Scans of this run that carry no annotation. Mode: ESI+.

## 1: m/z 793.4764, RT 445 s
peaks = [(87.044,1),(89.059,2),(102.068,1),(121.065,1),(124.080,1),(133.085,5),(146.093,1),(147.080,1),(155.098,1),(165.090,1),(177.112,3),(221.137,1),(247.205,2),(291.231,2),(790.463,1),(790.964,1),(791.472,1),(793.471,100)]

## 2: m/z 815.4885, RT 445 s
peaks = [(89.060,2),(121.064,1),(124.080,1),(133.085,5),(146.093,1),(165.090,1),(177.111,3),(221.137,1),(227.200,1),(247.205,2),(291.231,2),(811.537,3),(812.477,2),(812.540,6),(812.984,2),(813.496,2),(813.538,2),(815.484,100)]

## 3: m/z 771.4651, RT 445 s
peaks = [(89.060,3),(102.067,1),(121.065,1),(124.080,1),(133.085,5),(146.093,1),(155.098,1),(165.090,1),(177.111,2),(247.205,2),(291.231,2),(767.509,1),(768.451,2),(768.514,4),(768.955,1),(769.466,1),(769.511,1),(771.458,100)]

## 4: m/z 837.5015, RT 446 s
peaks = [(87.044,1),(89.059,3),(121.063,1),(124.080,1),(133.085,5),(146.092,1),(155.098,1),(165.091,1),(166.090,1),(177.111,3),(227.200,2),(247.204,2),(291.231,2),(661.394,2),(834.485,2),(835.000,2),(835.504,1),(837.497,100)]

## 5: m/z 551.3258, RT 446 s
peaks = [(87.043,2),(89.060,7),(102.067,2),(121.064,7),(124.079,3),(133.085,11),(147.079,2),(165.090,3),(177.112,5),(247.205,5),(291.230,2),(363.178,2),(407.203,5),(451.230,5),(495.254,4),(549.315,22),(549.648,15),(551.319,100)]

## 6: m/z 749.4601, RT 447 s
peaks = [(87.045,1),(89.061,2),(102.068,1),(121.066,1),(124.082,1),(133.087,5),(147.082,1),(155.101,1),(165.093,1),(177.114,2),(227.203,1),(247.209,2),(291.235,2),(385.183,1),(746.448,2),(746.950,1),(747.455,1),(749.456,100)]

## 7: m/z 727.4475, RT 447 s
peaks = [(89.061,2),(102.069,1),(121.066,1),(124.082,1),(133.087,5),(165.093,1),(177.114,2),(227.203,6),(228.207,1),(247.208,2),(291.236,2),(385.183,1),(724.436,2),(724.499,3),(724.935,1),(725.441,1),(725.498,1),(727.442,100)]

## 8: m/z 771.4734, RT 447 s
peaks = [(89.061,3),(121.066,1),(133.087,6),(177.114,3),(227.203,28),(228.206,4),(247.209,2),(291.235,2),(767.521,2),(768.462,2),(768.523,5),(768.963,2),(769.470,1),(769.523,2),(771.469,100)]

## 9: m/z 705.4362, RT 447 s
peaks = [(89.061,2),(102.069,1),(121.066,1),(124.082,1),(133.087,5),(146.095,1),(147.082,1),(155.100,1),(165.093,1),(177.114,2),(221.141,1),(227.203,1),(247.209,2),(291.235,2),(702.420,2),(702.922,2),(703.425,1),(705.429,100)]

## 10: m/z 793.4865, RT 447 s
peaks = [(89.061,3),(121.065,1),(133.087,7),(165.093,1),(177.114,3),(227.203,20),(228.207,3),(247.208,2),(291.235,2),(617.374,1),(790.473,2),(790.559,2),(790.979,2),(791.488,1),(793.482,100)]

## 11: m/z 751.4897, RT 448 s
peaks = [(749.455,23),(749.957,18),(751.490,100)]

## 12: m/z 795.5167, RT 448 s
peaks = [(133.087,1),(617.376,1),(793.482,13),(793.984,11),(795.517,100)]

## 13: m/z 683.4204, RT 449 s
peaks = [(89.061,5),(133.088,8),(227.203,100),(228.207,13),(683.415,81)]

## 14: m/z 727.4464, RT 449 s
peaks = [(89.061,5),(133.087,10),(177.114,4),(227.203,100),(228.207,14),(727.442,72)]

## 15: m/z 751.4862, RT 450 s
peaks = [(133.087,1),(135.118,1),(149.133,1),(163.149,1),(177.165,1),(195.139,1),(209.155,1),(249.187,1),(263.202,1),(323.275,1),(341.285,2),(359.297,9),(360.301,2),(749.452,8),(749.953,6),(751.486,100)]

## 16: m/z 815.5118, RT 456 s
peaks = [(815.511,100),(815.987,1)]

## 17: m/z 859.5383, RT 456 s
peaks = [(341.305,1),(859.537,100)]

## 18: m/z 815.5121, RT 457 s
peaks = [(813.482,1),(815.512,100)]

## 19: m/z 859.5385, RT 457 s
peaks = [(341.305,1),(482.324,1),(856.447,1),(857.515,1),(859.538,100)]

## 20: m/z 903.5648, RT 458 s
peaks = [(133.085,1),(546.352,1),(681.307,1),(900.526,1),(901.008,1),(901.542,2),(903.565,100)]

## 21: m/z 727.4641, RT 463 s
peaks = [(425.270,5),(485.290,9),(545.312,15),(546.316,5),(605.333,24),(606.337,8),(665.354,43),(666.357,17),(724.401,7),(725.376,100),(727.464,100)]

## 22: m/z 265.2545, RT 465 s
peaks = [(69.070,27),(79.055,53),(81.071,49),(83.086,35),(91.055,22),(93.070,68),(95.087,100),(97.065,24),(97.101,41),(105.071,17),(107.086,52),(109.102,40),(121.102,82),(135.117,63),(149.134,26),(163.149,16),(247.243,34),(265.255,24)]

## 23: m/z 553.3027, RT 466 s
peaks = [(231.212,7),(373.238,9),(433.260,16),(434.264,5),(491.302,4),(493.281,25),(494.284,8),(551.359,100),(553.303,30)]

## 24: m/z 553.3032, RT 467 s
peaks = [(231.213,8),(313.217,4),(373.239,11),(433.260,18),(434.264,5),(491.302,5),(493.281,29),(494.285,8),(551.360,100),(553.303,35)]

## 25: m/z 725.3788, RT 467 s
peaks = [(283.245,3),(323.259,3),(425.268,4),(485.291,9),(543.331,5),(545.313,13),(546.317,4),(603.356,8),(605.336,21),(606.339,8),(663.376,14),(664.380,6),(665.357,42),(666.361,17),(667.363,3),(722.387,3),(723.398,38),(725.378,100)]

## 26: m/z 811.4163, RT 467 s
peaks = [(511.307,3),(571.329,6),(631.351,9),(632.356,3),(689.391,4),(691.373,15),(692.377,6),(749.414,8),(750.418,3),(751.394,32),(752.397,13),(753.401,3),(807.497,4),(807.996,7),(808.426,4),(808.497,5),(809.435,26),(811.416,100)]

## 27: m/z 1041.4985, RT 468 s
peaks = [(466.332,3),(539.336,1),(741.386,2),(801.416,2),(861.442,3),(862.442,1),(921.454,6),(922.460,2),(979.488,3),(980.504,2),(981.478,17),(982.478,8),(983.485,3),(1037.515,2),(1037.540,3),(1038.528,4),(1039.522,16),(1041.497,100)]

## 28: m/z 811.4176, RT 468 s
peaks = [(511.309,3),(571.329,6),(631.351,10),(632.358,3),(689.392,3),(691.373,13),(692.376,5),(749.414,7),(750.417,3),(751.396,31),(752.399,12),(753.399,3),(807.495,3),(807.998,6),(808.427,3),(808.498,4),(809.436,22),(811.416,100)]

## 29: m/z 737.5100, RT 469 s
peaks = [(133.087,1),(497.293,1),(557.315,3),(558.318,1),(617.337,3),(618.341,1),(619.347,1),(677.358,7),(678.361,2),(679.370,2),(734.119,1),(734.452,4),(734.767,1),(734.950,3),(735.094,1),(735.446,3),(735.765,1),(737.509,100)]

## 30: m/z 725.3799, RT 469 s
peaks = [(425.271,6),(483.316,4),(485.291,10),(543.331,7),(545.315,12),(546.317,5),(603.358,11),(604.360,5),(605.337,21),(606.339,8),(663.377,21),(664.384,10),(665.358,44),(666.362,17),(667.361,4),(722.482,5),(723.399,54),(725.380,100)]

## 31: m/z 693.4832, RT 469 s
peaks = [(89.060,1),(133.088,1),(177.115,1),(577.341,1),(635.378,1),(637.363,1),(690.422,4),(690.923,2),(691.422,2),(691.742,1),(693.482,100)]

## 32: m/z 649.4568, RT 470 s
peaks = [(411.252,1),(471.280,1),(531.297,2),(591.322,2),(592.324,1),(646.397,4),(646.898,3),(647.397,1),(647.438,1),(647.711,1),(649.456,100)]

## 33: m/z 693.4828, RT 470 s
peaks = [(133.088,1),(177.115,1),(457.296,1),(517.323,1),(577.339,1),(635.378,1),(637.366,3),(638.369,1),(690.424,4),(690.927,2),(691.423,3),(691.742,2),(693.483,100)]

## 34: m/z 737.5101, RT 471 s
peaks = [(89.060,2),(133.087,3),(305.250,2),(497.292,5),(557.314,7),(558.320,3),(559.323,2),(617.336,11),(618.340,3),(619.353,2),(677.360,18),(678.362,6),(679.382,3),(734.445,5),(734.951,3),(735.438,7),(735.765,4),(737.510,100)]

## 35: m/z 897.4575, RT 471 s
peaks = [(597.346,2),(657.368,4),(717.391,6),(775.433,3),(777.413,10),(778.419,4),(835.456,8),(836.455,4),(837.433,22),(838.436,10),(839.443,3),(893.461,3),(893.586,3),(894.464,6),(894.543,5),(895.044,4),(895.474,37),(897.455,100)]

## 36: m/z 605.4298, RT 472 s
peaks = [(602.371,3),(602.870,2),(603.369,2),(603.411,1),(605.429,100)]

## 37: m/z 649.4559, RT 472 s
peaks = [(133.087,1),(329.248,1),(411.255,1),(471.280,2),(472.282,1),(531.299,2),(532.304,1),(591.321,4),(592.331,1),(593.347,1),(612.420,1),(646.399,3),(646.730,1),(646.895,2),(647.387,3),(647.436,2),(647.719,1),(649.456,100)]

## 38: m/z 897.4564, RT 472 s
peaks = [(657.369,4),(717.390,5),(775.430,2),(777.412,10),(778.412,5),(835.453,6),(836.455,2),(837.433,23),(838.435,10),(839.440,3),(893.458,3),(893.586,3),(894.463,4),(894.540,4),(894.581,3),(895.044,3),(895.474,26),(897.455,100)]

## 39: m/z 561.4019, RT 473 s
peaks = [(445.259,1),(505.283,1),(558.341,2),(558.844,2),(559.349,1),(561.402,100)]

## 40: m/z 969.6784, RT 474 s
peaks = [(159.117,1),(433.314,1),(493.336,1),(553.367,1),(613.383,1),(847.427,1),(849.470,1),(907.447,2),(908.477,1),(909.491,1),(965.516,1),(966.553,1),(967.469,8),(967.652,1),(969.677,100)]

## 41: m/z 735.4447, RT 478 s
peaks = [(89.060,1),(133.085,1),(147.046,1),(177.110,1),(325.271,1),(437.263,1),(497.286,1),(557.303,2),(617.326,3),(619.346,1),(677.344,5),(678.355,2),(679.361,1),(732.448,3),(732.932,2),(733.461,7),(733.943,1),(735.444,100)]

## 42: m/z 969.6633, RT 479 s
peaks = [(133.085,1),(155.068,1),(171.116,1),(211.146,1),(433.302,1),(493.331,2),(613.364,1),(849.455,1),(907.432,2),(907.493,2),(909.481,3),(910.484,2),(966.056,1),(966.513,3),(966.572,3),(967.485,11),(967.646,3),(969.662,100)]

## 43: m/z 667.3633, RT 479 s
peaks = [(227.200,26),(427.281,11),(428.283,3),(485.322,5),(487.300,19),(488.305,5),(545.340,11),(546.348,3),(547.322,31),(548.325,11),(604.347,3),(605.361,16),(606.369,5),(607.342,52),(608.345,18),(664.371,9),(665.384,37),(667.363,100)]

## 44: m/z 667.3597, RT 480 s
peaks = [(117.053,4),(227.198,19),(427.278,10),(485.316,5),(487.298,21),(488.299,7),(545.336,8),(546.343,4),(547.319,33),(548.323,11),(605.358,16),(606.361,5),(607.339,48),(608.342,20),(609.346,4),(664.372,7),(665.378,35),(667.359,100)]

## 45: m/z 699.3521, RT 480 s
peaks = [(133.086,1),(283.241,1),(399.191,1),(517.304,1),(577.328,2),(637.350,4),(638.355,2),(666.395,1),(666.893,1),(696.082,5),(696.414,13),(696.750,4),(696.908,6),(697.081,2),(697.372,12),(697.429,15),(697.755,1),(699.351,100)]

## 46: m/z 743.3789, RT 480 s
peaks = [(133.087,2),(135.116,1),(201.161,1),(227.198,1),(247.203,1),(383.292,1),(680.389,2),(710.427,1),(710.929,1),(739.412,1),(739.931,1),(740.104,3),(740.435,18),(740.776,3),(740.936,11),(741.114,2),(741.450,14),(743.378,100)]

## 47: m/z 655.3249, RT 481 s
peaks = [(89.059,1),(133.086,1),(184.071,1),(227.198,1),(473.286,1),(533.318,1),(592.315,1),(593.325,1),(593.350,1),(622.370,1),(652.053,2),(652.385,6),(652.723,2),(652.882,2),(653.056,1),(653.403,11),(655.325,100)]

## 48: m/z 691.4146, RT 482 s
peaks = [(131.084,1),(133.084,2),(147.044,2),(166.087,1),(177.109,1),(191.070,1),(325.269,1),(629.362,1),(635.366,1),(667.067,1),(670.707,1),(671.380,1),(688.416,3),(688.534,1),(688.901,1),(689.432,7),(689.913,2),(691.415,100)]

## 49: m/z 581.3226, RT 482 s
peaks = [(149.130,5),(163.145,4),(227.198,50),(228.201,10),(259.239,6),(341.243,5),(399.281,5),(401.261,27),(402.263,7),(459.302,13),(461.282,46),(462.283,14),(519.322,16),(520.324,5),(521.302,64),(522.306,20),(579.343,33),(581.321,100)]

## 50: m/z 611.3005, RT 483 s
peaks = [(431.273,1),(489.313,1),(491.294,1),(549.329,1),(551.313,2),(552.314,1),(608.360,2),(608.692,1),(608.854,1),(609.378,8),(611.300,100)]

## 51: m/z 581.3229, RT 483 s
peaks = [(121.100,4),(149.131,4),(227.198,49),(228.202,6),(259.239,6),(341.243,7),(399.281,5),(401.262,29),(402.266,7),(459.302,9),(461.282,45),(462.286,14),(519.323,15),(520.324,4),(521.303,60),(522.305,21),(579.342,26),(581.322,100)]

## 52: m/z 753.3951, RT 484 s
peaks = [(513.314,7),(573.335,10),(631.373,5),(633.354,19),(634.358,6),(691.393,11),(692.398,5),(693.373,31),(694.379,13),(750.403,6),(751.415,30),(751.508,100),(753.394,94)]

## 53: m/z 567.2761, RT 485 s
peaks = [(135.115,1),(155.008,1),(173.019,1),(227.199,1),(381.333,4),(382.336,1),(445.288,1),(447.297,1),(505.281,1),(505.307,1),(507.315,1),(564.338,1),(565.357,6),(567.276,100)]

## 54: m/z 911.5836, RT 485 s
peaks = [(133.085,1),(255.230,1),(256.235,1),(789.432,1),(849.418,2),(850.420,1),(851.444,1),(908.549,1),(909.045,1),(909.440,9),(909.600,1),(910.057,1),(911.583,100)]

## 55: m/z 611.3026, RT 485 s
peaks = [(89.059,2),(133.084,3),(177.111,2),(227.197,2),(489.315,2),(491.293,2),(549.332,2),(551.315,4),(552.318,1),(570.353,1),(578.348,1),(608.030,8),(608.364,22),(608.698,7),(608.859,4),(609.037,3),(609.367,13),(611.303,100)]

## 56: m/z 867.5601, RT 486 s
peaks = [(255.230,1),(256.233,1),(809.425,1),(864.520,1),(865.516,1),(867.559,100)]

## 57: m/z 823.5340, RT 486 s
peaks = [(255.231,1),(820.498,1),(821.499,1),(823.534,100)]

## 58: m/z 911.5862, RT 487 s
peaks = [(133.086,1),(177.110,1),(255.230,1),(669.355,1),(789.391,1),(849.421,3),(850.422,1),(851.455,1),(907.538,1),(908.030,1),(908.535,2),(909.049,1),(909.444,14),(909.589,2),(910.035,1),(911.586,100)]

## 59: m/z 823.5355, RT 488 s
peaks = [(255.232,1),(821.495,1),(823.535,100)]

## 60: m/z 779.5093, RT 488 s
peaks = [(777.529,7),(779.509,100)]

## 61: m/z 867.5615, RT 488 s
peaks = [(133.086,1),(255.232,1),(256.233,1),(809.430,1),(864.519,1),(865.020,1),(865.523,1),(866.025,1),(867.561,100)]

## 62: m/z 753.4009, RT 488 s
peaks = [(89.059,4),(133.085,7),(255.231,100),(256.235,12),(513.318,4),(573.337,7),(631.377,4),(633.359,12),(634.361,5),(691.399,10),(692.402,4),(693.378,23),(694.382,10),(749.463,13),(750.465,46),(751.448,32),(753.400,74)]

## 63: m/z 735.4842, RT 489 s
peaks = [(735.484,100)]

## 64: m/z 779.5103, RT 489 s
peaks = [(777.531,5),(779.510,100)]

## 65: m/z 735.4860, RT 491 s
peaks = [(735.486,100)]

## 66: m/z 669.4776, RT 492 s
peaks = [(133.086,4),(255.232,100),(256.235,19),(487.303,5),(547.324,7),(607.346,10),(667.370,23)]

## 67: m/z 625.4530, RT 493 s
peaks = [(255.232,100),(256.236,19),(540.007,8),(622.030,65),(623.032,17),(623.381,14)]

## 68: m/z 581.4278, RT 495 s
peaks = [(255.233,100),(256.236,21),(461.290,5),(521.310,7),(579.355,19)]

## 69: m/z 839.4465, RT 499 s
peaks = [(337.291,2),(539.341,3),(599.360,5),(659.381,6),(660.386,3),(717.425,3),(719.402,14),(720.405,5),(777.444,7),(778.446,2),(779.424,29),(780.429,13),(781.429,4),(835.577,5),(836.455,2),(836.589,4),(837.466,23),(839.445,100)]

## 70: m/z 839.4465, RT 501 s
peaks = [(539.339,3),(599.362,5),(659.382,7),(660.385,3),(717.424,3),(719.403,11),(720.406,4),(777.447,7),(778.451,3),(779.425,28),(780.425,11),(781.430,4),(835.582,19),(836.456,2),(836.586,18),(837.468,26),(837.580,8),(839.447,100)]

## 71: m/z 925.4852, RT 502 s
peaks = [(142.028,2),(625.376,2),(685.399,2),(745.419,4),(746.422,2),(803.461,2),(805.439,9),(806.448,3),(863.484,5),(864.488,2),(865.461,21),(866.467,10),(867.473,3),(921.489,2),(921.543,2),(922.491,3),(923.505,23),(925.484,100)]

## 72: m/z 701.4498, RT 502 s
peaks = [(133.086,2),(144.079,1),(159.119,1),(166.093,1),(177.113,1),(184.073,1),(407.202,1),(638.379,1),(647.388,1),(680.070,1),(698.412,2),(698.725,1),(699.063,2),(699.404,3),(699.460,2),(699.737,3),(699.927,5),(701.450,100)]

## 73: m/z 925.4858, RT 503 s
peaks = [(625.375,3),(685.395,3),(745.422,5),(746.422,2),(803.462,2),(805.441,8),(806.446,5),(863.481,4),(864.490,2),(865.464,20),(866.468,10),(867.468,3),(921.501,2),(922.053,1),(922.497,3),(922.574,2),(923.504,22),(925.485,100)]

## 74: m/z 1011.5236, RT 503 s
peaks = [(142.027,3),(711.414,1),(771.442,2),(831.457,2),(889.504,1),(891.476,5),(892.484,3),(949.521,4),(950.526,2),(951.501,15),(952.505,9),(953.518,3),(1007.530,3),(1007.658,3),(1008.532,3),(1008.653,3),(1009.541,22),(1011.522,100)]

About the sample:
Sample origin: Homo sapiens
MS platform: maXis
Preparation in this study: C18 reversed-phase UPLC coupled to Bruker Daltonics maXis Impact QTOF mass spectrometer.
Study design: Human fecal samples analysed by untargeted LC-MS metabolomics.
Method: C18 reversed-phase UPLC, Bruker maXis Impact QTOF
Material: feces
Data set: ONR - Human- QTOF
Tags: human, fecal
